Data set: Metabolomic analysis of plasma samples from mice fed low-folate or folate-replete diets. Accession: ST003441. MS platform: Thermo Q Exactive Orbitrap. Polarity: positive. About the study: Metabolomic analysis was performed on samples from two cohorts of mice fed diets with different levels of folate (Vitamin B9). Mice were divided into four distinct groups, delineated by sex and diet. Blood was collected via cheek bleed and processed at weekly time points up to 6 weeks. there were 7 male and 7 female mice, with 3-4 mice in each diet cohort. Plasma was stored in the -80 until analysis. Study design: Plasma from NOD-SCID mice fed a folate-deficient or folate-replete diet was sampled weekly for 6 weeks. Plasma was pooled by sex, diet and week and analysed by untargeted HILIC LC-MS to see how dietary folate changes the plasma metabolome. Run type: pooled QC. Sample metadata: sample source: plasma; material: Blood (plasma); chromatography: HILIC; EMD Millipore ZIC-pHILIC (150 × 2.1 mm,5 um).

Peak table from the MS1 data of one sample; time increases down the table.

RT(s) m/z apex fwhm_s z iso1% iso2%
573 150.027 1.8e5 31 - - -
573 360.138 1.7e5 7 - - -
573 704.576 1.2e5 9 - - -
574 169.986 1.0e6 25 - - -
574 273.018 3.4e5 13 - - -
574 268.103 3.4e5 12 - - -
574 484.107 2.2e5 8 - - -
574 189.018 1.7e5 8 - - -
574 290.085 1.5e5 11 - - -
575 576.193 3.7e5 18 - - -
575 212.174 1.8e5 13 - - -
575 231.124 1.2e5 13 - - -
576 875.132 3.3e5 12 - - -
576 86.060 2.5e5 16 - - -
576 288.119 1.6e5 8 - - -
578 104.071 8.0e5 19 - - -
578 708.183 5.6e5 13 3 64 -
578 103.955 4.3e5 207 - - -
578 226.116 3.4e5 14 - - -
578 101.060 2.7e5 19 - - -
578 260.074 2.5e5 19 - - -
578 203.114 2.2e5 11 - - -
578 213.123 2.1e5 20 - - -
578 328.054 1.7e5 9 - - -
579 190.071 3.5e5 9 - - -
579 212.108 3.2e5 20 - - -
579 307.026 2.4e5 18 - - -
580 168.044 2.5e5 9 - - -
580 803.585 2.4e5 9 - - -
580 313.176 1.6e5 21 - - -
581 803.351 3.9e5 9 - - -
581 758.773 3.7e5 12 - - -
581 674.898 3.0e5 9 - - -
581 178.059 2.2e5 15 - - -
581 405.199 2.1e5 17 - - -
582 241.079 3.5e5 9 - - -
582 202.071 2.3e5 9 - - -
582 782.621 2.2e5 8 - - -
582 142.098 1.7e5 25 - - -
583 743.491 3.9e5 21 - - -
583 242.125 2.7e5 19 - - -
583 244.079 2.3e5 11 - - -
583 261.155 1.6e5 8 - - -
585 178.134 9.8e5 63 - - -
585 245.161 7.4e5 28 - - -
585 606.941 7.3e5 13 3 83 -
585 676.220 4.7e5 7 - - -
585 266.123 2.6e5 14 - - -
585 255.134 2.4e5 9 - - -
586 873.832 2.7e5 11 - - -
586 970.143 2.6e5 24 - - -
586 619.868 2.5e5 13 - - -
586 193.095 1.6e5 11 - - -
586 156.070 1.3e5 5 - - -
587 88.039 9.1e5 11 - - -
587 150.014 4.0e5 12 - - -
587 175.108 2.5e5 9 - - -
587 874.694 2.2e5 19 - - -
587 150.076 2.1e5 6 - - -
587 367.164 1.5e5 9 - - -
587 456.248 1.3e5 7 - - -
588 288.074 1.0e6 12 - - -
588 329.149 9.8e5 9 - - -
588 676.173 5.5e5 11 - - -
588 743.590 5.3e5 14 - - -
588 445.164 3.2e5 14 - - -
588 310.056 3.0e5 9 - - -
588 79.043 2.5e5 8 - - -
588 423.183 2.4e5 36 - - -
588 101.035 2.0e5 6 - - -
588 193.134 1.5e5 20 - - -
589 216.063 5.2e5 11 - - -
589 203.223 4.5e5 57 - - -
589 238.045 2.7e5 9 - - -
589 743.741 2.6e5 13 - - -
589 384.115 2.5e5 8 - - -
589 270.064 1.9e5 6 - - -
591 744.583 8.0e5 9 - - -
591 646.951 3.4e5 13 - - -
591 782.780 2.9e5 22 - - -
591 168.138 2.0e5 47 - - -
592 676.128 6.5e5 13 - - -
592 708.135 6.4e5 16 - - -
592 212.087 5.7e5 42 - - -
592 758.605 3.0e5 14 - - -
592 212.014 2.5e5 24 - - -
592 259.140 2.2e5 8 - - -
592 910.330 2.0e5 7 - - -
593 708.277 6.6e5 14 - - -
593 782.726 6.2e5 11 - - -
593 159.068 4.3e5 14 - - -
593 783.756 3.3e5 9 - - -
593 853.744 2.4e5 8 - - -
593 105.954 2.0e5 185 - - -
593 645.425 2.0e5 12 - - -
594 744.632 5.7e5 37 - - -
594 676.445 3.9e5 8 - - -
594 743.942 3.4e5 8 - - -
594 176.165 3.2e5 13 - - -
594 176.093 2.5e5 16 - - -
594 215.062 2.3e5 11 - - -
594 82.014 2.1e5 77 - - -
595 387.190 1.0e6 12 - - -
595 676.082 7.6e5 11 - - -
595 853.432 6.0e5 14 - - -
595 409.172 5.9e5 13 - - -
595 710.739 5.6e5 7 - - -
595 676.037 5.3e5 7 - - -
595 676.401 4.8e5 12 - - -
595 791.271 4.1e5 15 - - -
595 970.475 4.0e5 36 - - -
595 107.065 3.6e5 12 - - -
595 216.057 3.5e5 12 - - -
595 153.071 3.4e5 9 - - -
595 873.229 2.8e5 19 - - -
595 874.928 2.3e5 15 - - -
595 192.024 1.9e5 9 - - -
595 206.055 1.8e5 13 - - -
596 160.074 1.0e6 12 - - -
596 200.103 8.4e5 14 - - -
596 130.098 8.1e5 13 - - -
596 351.198 7.3e5 8 - - -
596 212.085 5.7e5 68 - - -
596 89.055 5.6e5 11 - - -
596 968.695 5.0e5 13 - - -
596 262.051 3.5e5 24 - - -
596 968.250 3.3e5 13 - - -
596 749.943 3.3e5 14 - - -
596 395.162 2.5e5 6 - - -
596 646.863 2.2e5 18 - - -
596 130.159 1.9e5 71 - - -
596 327.008 1.9e5 31 - - -
596 236.041 1.9e5 9 - - -
596 400.244 1.9e5 208 - - -
598 133.097 1.0e6 12 - - -
598 249.108 9.9e5 12 - - -
598 158.093 4.9e5 11 - - -
598 373.168 4.9e5 8 - - -
598 121.966 4.1e5 193 - - -
598 781.862 3.8e5 21 - - -
598 199.082 3.8e5 11 - - -
598 970.363 3.7e5 14 - - -
598 181.058 3.7e5 13 - - -
598 142.050 3.5e5 12 - - -
598 254.080 2.8e5 12 - - -
598 153.064 2.8e5 13 - - -
598 751.495 2.5e5 11 - - -
598 395.149 2.5e5 6 - - -
599 220.067 1.0e6 13 - - -
599 676.310 6.4e5 11 - - -
599 646.820 5.0e5 8 - - -
599 159.129 4.4e5 14 - - -
599 239.099 3.8e5 11 - - -
599 646.777 3.7e5 14 - - -
599 86.060 2.8e5 46 - - -
599 970.587 2.7e5 13 - - -
599 652.389 2.7e5 12 - - -
599 291.640 2.3e5 96 - - -
599 893.004 2.1e5 9 - - -
599 257.149 1.8e5 151 - - -
599 109.101 1.6e5 139 - - -
600 743.642 8.0e5 14 - - -
600 803.409 5.2e5 20 - - -
600 743.841 4.5e5 22 - - -
600 246.145 4.3e5 12 - - -
600 192.168 2.5e5 174 - - -
600 332.193 2.0e5 9 - - -
601 853.370 3.3e5 46 - - -
601 749.993 2.6e5 6 - - -
601 853.618 2.6e5 9 - - -
601 744.490 2.1e5 7 - - -
601 212.081 1.9e5 50 - - -
602 285.119 5.5e5 12 - - -
602 710.784 4.3e5 17 - - -
602 853.684 3.6e5 22 - - -
602 683.404 1.8e5 11 - - -
603 708.373 5.5e5 28 - - -
603 743.541 3.6e5 17 - - -
603 853.495 2.7e5 46 - - -
603 98.060 2.0e5 9 - - -
603 123.055 1.9e5 182 - - -
603 313.176 1.6e5 144 - - -
605 74.096 7.5e5 13 - - -
605 676.174 3.8e5 11 - - -
605 357.122 3.3e5 15 - - -
605 853.557 3.1e5 8 - - -
605 803.466 3.0e5 16 - - -
605 679.925 3.0e5 11 - - -
605 823.014 2.7e5 7 - - -
605 263.160 2.7e5 38 - - -
605 100.076 1.4e5 125 - - -
606 134.045 6.9e5 11 - - -
606 744.775 4.3e5 43 - - -
606 92.046 4.1e5 11 - - -
606 184.058 3.3e5 7 - - -
606 183.019 2.9e5 8 - - -
606 88.039 2.6e5 13 - - -
606 121.045 2.5e5 7 - - -
607 676.264 3.0e5 15 - - -
607 646.864 2.1e5 14 - - -
607 202.180 2.1e5 240 - - -
608 675.991 3.2e5 13 - - -
608 123.964 2.4e5 182 - - -
608 219.098 1.6e5 14 - - -
609 365.105 9.1e5 17 - - -
609 360.150 2.6e5 13 - - -
609 381.079 1.9e5 11 - - -
609 129.066 1.1e5 7 - - -
609 322.847 1.0e5 8 - - -
611 243.109 9.9e5 13 - - -
611 173.021 5.4e5 11 - - -
611 195.003 4.7e5 9 - - -
611 646.688 3.8e5 12 - - -
611 781.711 3.8e5 9 - - -
611 98.984 3.7e5 12 - - -
611 333.140 1.7e5 7 - - -
611 875.335 1.3e5 12 - - -
612 646.776 3.6e5 8 - - -
612 270.101 3.3e5 9 - - -
612 853.307 2.5e5 34 - - -
612 681.812 1.9e5 15 - - -
612 826.110 1.8e5 8 - - -
612 136.064 1.2e5 7 - - -
613 743.692 3.7e5 11 - - -
613 822.960 2.9e5 13 - - -
613 744.821 2.6e5 9 - - -
613 758.663 2.1e5 8 - - -
613 216.985 2.0e5 9 - - -
614 744.537 6.4e5 7 - - -
614 803.523 2.7e5 18 - - -
614 683.223 2.5e5 24 - - -
614 187.012 1.4e5 6 - - -
615 744.870 3.1e5 11 - - -
615 145.986 2.9e5 150 - - -
615 653.607 2.2e5 14 - - -
615 205.118 1.9e5 8 - - -
615 329.005 1.9e5 214 - - -
615 652.431 1.8e5 9 - - -
615 626.373 1.7e5 8 - - -
615 131.118 1.4e5 9 - - -
615 74.060 1.3e5 13 - - -
616 710.560 2.2e5 21 - - -
616 260.070 2.2e5 9 - - -
616 910.329 1.9e5 21 - - -
616 259.092 1.4e5 6 - - -
618 123.040 7.7e5 100 - - -
618 653.650 4.3e5 11 - - -
618 681.902 3.7e5 11 - - -
618 803.348 3.6e5 20 - - -
618 781.761 3.1e5 39 - - -
618 970.363 2.3e5 5 - - -
618 674.898 2.0e5 11 - - -
618 136.022 1.6e5 20 - - -
618 813.683 1.3e5 8 - - -
619 314.075 3.4e5 11 - - -
619 166.071 3.2e5 15 - - -
619 822.855 2.5e5 19 - - -
620 708.230 3.3e5 10 3 75 -
620 216.014 2.9e5 11 - - -
620 182.085 2.6e5 13 - - -
620 234.025 2.2e5 8 - - -
620 780.550 1.8e5 15 - - -
620 125.038 1.5e5 42 - - -
621 782.062 3.1e5 25 - - -
621 188.056 2.9e5 9 - - -
621 652.298 2.9e5 14 - - -
621 233.150 2.5e5 9 - - -
621 676.263 2.3e5 7 - - -
621 105.104 2.1e5 11 - - -
621 227.064 2.1e5 9 - - -
621 139.050 1.6e5 133 - - -
621 136.048 1.4e5 5 - - -
621 196.040 1.4e5 7 - - -
622 192.033 6.0e5 13 - - -
622 245.113 5.8e5 14 - - -
622 652.344 5.1e5 8 - - -
622 104.109 4.3e5 13 - - -
622 781.912 3.5e5 14 - - -
622 146.027 3.2e5 14 - - -
622 327.127 3.1e5 10 - - -
622 781.860 2.7e5 12 - - -
622 744.869 2.6e5 8 - - -
622 968.361 1.9e5 13 - - -
622 527.158 1.9e5 13 - - -
622 237.996 1.6e5 6 - - -
622 320.083 1.6e5 7 - - -
624 157.097 3.7e5 13 - - -
624 681.948 3.7e5 15 - - -
624 646.864 3.5e5 17 - - -
624 710.784 3.5e5 10 - - -
624 683.268 3.2e5 18 - - -
624 710.920 3.0e5 5 - - -
624 789.415 2.3e5 8 - - -
624 751.393 1.7e5 15 - - -
625 710.876 3.6e5 29 - - -
625 749.992 3.3e5 10 - - -
625 822.752 2.0e5 11 - - -
625 809.585 1.8e5 141 - - -
625 750.540 1.7e5 11 - - -
625 716.239 1.5e5 13 - - -
626 646.908 3.8e5 13 - - -
626 853.558 3.6e5 15 - - -
626 332.156 3.2e5 12 - - -
626 251.054 1.5e5 21 - - -
627 176.067 7.0e5 10 - - -
627 822.802 2.9e5 14 - - -
627 322.847 1.4e5 17 - - -
627 147.984 1.0e5 12 - - -
628 714.326 4.7e5 12 - - -
628 823.010 3.5e5 7 - - -
628 711.013 3.5e5 20 - - -
628 781.612 2.6e5 18 - - -
628 868.512 2.2e5 21 - - -
628 241.155 1.5e5 39 - - -
630 750.143 3.3e5 13 - - -
630 203.053 3.2e5 34 - - -
630 710.739 2.9e5 13 - - -
630 128.954 2.8e5 30 - - -
630 265.112 2.4e5 26 - - -
630 970.476 2.3e5 15 - - -
630 652.476 2.1e5 12 - - -
630 676.083 1.8e5 11 - - -
630 323.181 1.6e5 7 - - -
630 193.095 1.2e5 17 - - -
631 237.911 2.7e5 131 - - -
631 262.151 2.2e5 12 - - -
631 743.643 1.7e5 7 - - -
631 391.960 1.3e5 24 - - -
631 129.139 1.3e5 30 - - -
632 235.913 1.0e6 159 - - -
632 164.067 2.6e5 55 - - -
632 675.947 2.3e5 6 - - -
632 405.199 2.3e5 39 - - -
633 680.142 2.9e5 8 - - -
633 646.819 2.7e5 11 - - -
633 652.517 1.9e5 17 - - -
633 714.136 1.6e5 8 - - -
634 714.281 2.8e5 10 - - -
634 743.589 1.9e5 11 - - -
634 625.163 1.8e5 25 - - -
634 789.309 1.5e5 15 - - -
634 255.064 1.5e5 7 - - -
636 683.179 3.5e5 20 - - -
636 314.123 2.7e5 12 - - -
636 331.147 2.6e5 11 - - -
636 715.899 1.6e5 8 - - -
636 317.180 1.4e5 6 - - -
636 893.003 1.3e5 10 - - -
637 676.311 3.9e5 7 - - -
637 284.122 3.5e5 12 - - -
637 236.073 2.8e5 37 - - -
637 600.283 1.8e5 25 - - -
637 445.165 1.6e5 30 - - -
637 711.102 1.5e5 11 - - -
637 247.129 1.5e5 5 - - -
637 749.944 1.5e5 6 - - -
637 102.091 1.3e5 6 - - -
638 291.155 5.0e5 14 - - -
638 231.098 2.7e5 13 - - -
638 868.625 2.7e5 8 - - -
638 758.828 2.6e5 21 - - -
638 853.744 1.9e5 18 - - -
638 810.409 1.8e5 6 - - -
638 257.074 1.5e5 6 - - -
638 125.107 1.1e5 12 - - -
639 267.020 3.5e5 12 - - -
639 675.991 3.1e5 14 - - -
639 751.345 2.5e5 12 - - -
639 142.026 2.3e5 14 - - -
639 353.191 2.0e5 8 - - -
639 743.792 1.5e5 15 - - -
639 265.009 1.4e5 7 - - -
639 304.027 1.2e5 7 - - -
639 625.615 1.0e5 6 - - -
640 245.038 9.1e5 15 - - -
640 271.027 5.7e5 12 - - -
640 683.131 3.5e5 8 - - -
640 278.987 2.5e5 11 - - -
640 781.962 2.2e5 20 - - -
640 681.766 1.9e5 9 - - -
640 252.049 1.8e5 36 - - -
640 141.051 1.8e5 51 - - -
640 284.995 1.8e5 12 - - -
640 251.041 1.6e5 11 - - -
640 781.560 1.5e5 8 - - -
640 970.253 1.3e5 13 - - -
640 151.983 1.1e5 7 - - -
641 190.993 5.6e5 9 - - -
641 626.373 2.5e5 20 - - -
641 758.773 2.0e5 9 - - -
641 527.159 2.0e5 9 - - -
641 758.496 1.5e5 21 - - -
641 232.007 1.4e5 7 - - -
643 681.812 4.1e5 17 - - -
643 749.843 3.5e5 12 2 112 -
643 298.137 3.2e5 7 - - -
643 803.464 3.2e5 9 - - -
643 653.738 2.7e5 5 - - -
643 853.433 2.6e5 13 - - -
643 683.223 2.2e5 31 - - -
